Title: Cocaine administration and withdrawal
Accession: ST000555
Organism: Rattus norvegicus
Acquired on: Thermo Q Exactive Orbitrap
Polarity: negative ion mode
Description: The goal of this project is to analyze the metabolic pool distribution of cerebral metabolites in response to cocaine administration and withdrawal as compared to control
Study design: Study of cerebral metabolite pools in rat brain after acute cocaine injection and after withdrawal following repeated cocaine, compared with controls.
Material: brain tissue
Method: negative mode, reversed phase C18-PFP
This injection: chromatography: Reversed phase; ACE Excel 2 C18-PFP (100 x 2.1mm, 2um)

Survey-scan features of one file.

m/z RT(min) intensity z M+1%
257.3 5.32 3.5e4 - -
625.4 5.32 3.3e4 1 50
322.8 5.32 3.2e4 - -
818.4 5.32 3.1e4 - -
794.3 5.32 2.8e4 - -
844.6 5.32 2.4e4 - -
641.2 5.32 2.1e4 - -
655.5 5.32 2.1e4 - -
685.0 5.32 2.1e4 - -
479.5 5.32 1.9e4 - -
759.9 5.32 1.8e4 - -
673.4 5.32 1.8e4 - -
897.3 5.32 1.6e4 - -
157.2 5.32 1.5e4 - -
560.7 5.32 1.5e4 - -
341.4 5.32 1.3e4 - -
95.0 5.32 1.2e4 - -
676.5 5.32 1.0e4 - -
377.1 5.32 9.5e3 - -
973.2 5.32 8.6e3 - -
612.1 5.32 8.0e3 - -
654.4 5.32 6.9e3 - -
714.6 5.32 3.5e4 1 55
601.1 5.32 2.8e4 - -
657.2 5.32 2.6e4 - -
289.2 5.32 1.5e4 - -
383.2 5.32 1.4e4 - -
686.8 5.32 1.4e4 - -
633.7 5.32 1.4e4 - -
840.0 5.32 1.4e4 - -
636.3 5.32 1.3e4 - -
245.1 5.32 7.1e3 - -
667.3 5.32 6.6e3 - -
698.7 5.33 3.4e4 - -
425.4 5.33 2.7e4 - -
286.1 5.33 2.5e4 - -
921.8 5.33 2.4e4 - -
680.4 5.33 1.6e4 - -
719.7 5.33 8.7e3 - -
492.4 5.34 2.7e4 - -
659.9 5.34 2.4e4 - -
360.2 5.34 2.2e4 - -
847.3 5.34 2.2e4 - -
790.6 5.34 2.2e4 - -
731.4 5.34 2.1e4 - -
487.2 5.34 1.9e4 - -
743.1 5.34 1.8e4 - -
466.6 5.34 1.8e4 - -
670.6 5.34 1.7e4 - -
724.5 5.34 1.7e4 - -
817.1 5.34 1.3e4 - -
87.1 5.34 1.3e4 - -
891.8 5.34 1.3e4 - -
753.6 5.34 1.1e4 - -
642.3 5.34 3.4e4 - -
337.1 5.34 3.2e4 - -
361.1 5.34 2.8e4 - -
671.2 5.34 2.8e4 - -
447.6 5.34 2.3e4 - -
879.5 5.34 1.9e4 - -
209.2 5.34 1.8e4 - -
905.2 5.34 1.3e4 - -
566.4 5.34 1.3e4 - -
223.3 5.34 1.2e4 - -
348.2 5.34 1.1e4 - -
902.8 5.35 3.2e4 - -
518.4 5.35 3.2e4 - -
688.6 5.35 3.1e4 - -
954.0 5.35 3.1e4 - -
622.4 5.35 2.8e4 - -
271.4 5.35 2.5e4 - -
429.3 5.35 2.5e4 - -
944.6 5.35 2.2e4 - -
599.4 5.35 1.9e4 - -
512.4 5.35 1.7e4 - -
917.8 5.35 1.4e4 - -
469.2 5.35 1.3e4 - -
769.5 5.35 1.3e4 - -
419.2 5.35 1.0e4 - -
810.2 5.36 3.1e4 - -
836.1 5.36 3.1e4 - -
213.2 5.36 2.8e4 - -
874.7 5.36 2.8e4 - -
773.7 5.36 1.0e4 - -
971.5 5.36 7.8e3 - -
805.3 5.37 2.0e4 - -
785.0 5.37 3.1e4 1 43
907.0 5.37 3.0e4 - -
869.2 5.37 2.2e4 - -
350.0 5.37 1.8e4 - -
122.9 5.37 1.5e4 - -
425.0 5.37 1.4e4 - -
579.5 5.37 1.3e4 - -
891.5 5.37 1.3e4 - -
499.5 5.38 3.5e4 - -
915.6 5.38 3.4e4 - -
515.1 5.38 3.3e4 - -
812.8 5.38 3.2e4 - -
953.1 5.38 2.4e4 - -
363.0 5.38 2.4e4 - -
713.3 5.38 2.1e4 - -
513.4 5.38 1.9e4 - -
89.1 5.38 1.9e4 - -
949.8 5.38 1.9e4 - -
199.1 5.38 1.8e4 - -
576.3 5.38 1.5e4 - -
628.1 5.38 1.0e4 - -
173.2 5.38 7.4e3 - -
113.0 5.38 7.0e3 - -
672.2 5.39 3.1e4 - -
978.5 5.39 2.6e4 - -
920.1 5.39 2.5e4 - -
679.3 5.39 2.0e4 - -
781.6 5.39 1.8e4 - -
731.6 5.39 1.7e4 - -
364.2 5.39 1.6e4 - -
715.5 5.39 1.4e4 - -
371.2 5.39 1.1e4 - -
807.3 5.39 5.6e3 - -
570.7 5.40 3.2e4 - -
377.0 5.40 3.2e4 - -
593.5 5.40 3.1e4 - -
829.5 5.40 2.8e4 - -
393.1 5.40 2.6e4 - -
497.2 5.40 2.5e4 - -
409.4 5.40 1.9e4 - -
720.7 5.40 1.8e4 - -
393.7 5.40 1.8e4 - -
699.4 5.40 1.7e4 - -
231.3 5.40 1.4e4 - -
702.3 5.40 1.2e4 - -
115.1 5.40 1.1e4 - -
740.5 5.40 8.4e3 - -
197.3 5.40 6.9e3 - -
828.4 5.40 2.9e4 - -
447.5 5.40 2.4e4 - -
821.9 5.40 2.4e4 - -
626.0 5.40 2.4e4 - -
880.4 5.40 2.3e4 - -
619.3 5.40 2.2e4 - -
794.2 5.40 1.8e4 - -
404.3 5.40 1.8e4 - -
656.7 5.41 3.3e4 - -
845.5 5.41 2.8e4 - -
534.1 5.41 2.7e4 - -
478.4 5.41 2.6e4 - -
689.7 5.41 1.8e4 - -
388.3 5.41 1.5e4 - -
762.5 5.41 1.8e4 - -
129.0 5.41 1.2e4 - -
250.3 5.41 1.1e4 - -
374.9 5.41 1.0e4 - -
285.4 5.42 3.4e4 - -
347.4 5.42 2.4e4 - -
824.5 5.42 1.7e4 - -
334.4 5.43 2.5e4 - -
578.5 5.43 2.4e4 - -
569.4 5.43 2.3e4 - -
947.0 5.43 1.7e4 - -
365.2 5.43 3.3e4 - -
637.2 5.43 2.9e4 - -
846.6 5.43 2.7e4 - -
389.1 5.43 2.0e4 - -
479.5 5.43 1.8e4 - -
121.1 5.43 1.7e4 - -
242.4 5.43 1.5e4 - -
647.5 5.43 1.4e4 - -
435.4 5.43 7.7e3 - -
903.9 5.44 3.6e4 - -
818.3 5.44 3.2e4 - -
309.3 5.44 3.1e4 - -
459.3 5.44 2.9e4 - -
171.1 5.44 2.7e4 - -
847.1 5.44 2.6e4 - -
370.5 5.44 1.6e4 - -
566.5 5.44 1.4e4 - -
145.2 5.44 9.1e3 - -
165.1 5.44 7.7e3 - -
415.1 5.45 3.0e4 - -
997.9 5.45 2.9e4 - -
227.2 5.45 2.7e4 - -
367.1 5.45 2.7e4 - -
359.5 5.45 2.4e4 - -
631.2 5.46 3.7e4 - -
633.1 5.46 3.6e4 - -
866.4 5.46 3.1e4 - -
742.4 5.46 2.7e4 - -
899.2 5.46 2.7e4 - -
712.6 5.46 2.0e4 - -
157.1 5.46 1.6e4 - -
657.2 5.47 2.6e4 - -
395.3 5.47 1.5e4 - -
579.3 5.47 1.2e4 - -
335.2 5.47 3.7e4 - -
686.9 5.47 3.0e4 - -
857.2 5.47 2.4e4 - -
999.8 5.47 2.0e4 - -
185.0 5.47 1.7e4 - -
805.1 5.47 1.7e4 - -
311.4 5.47 1.6e4 - -
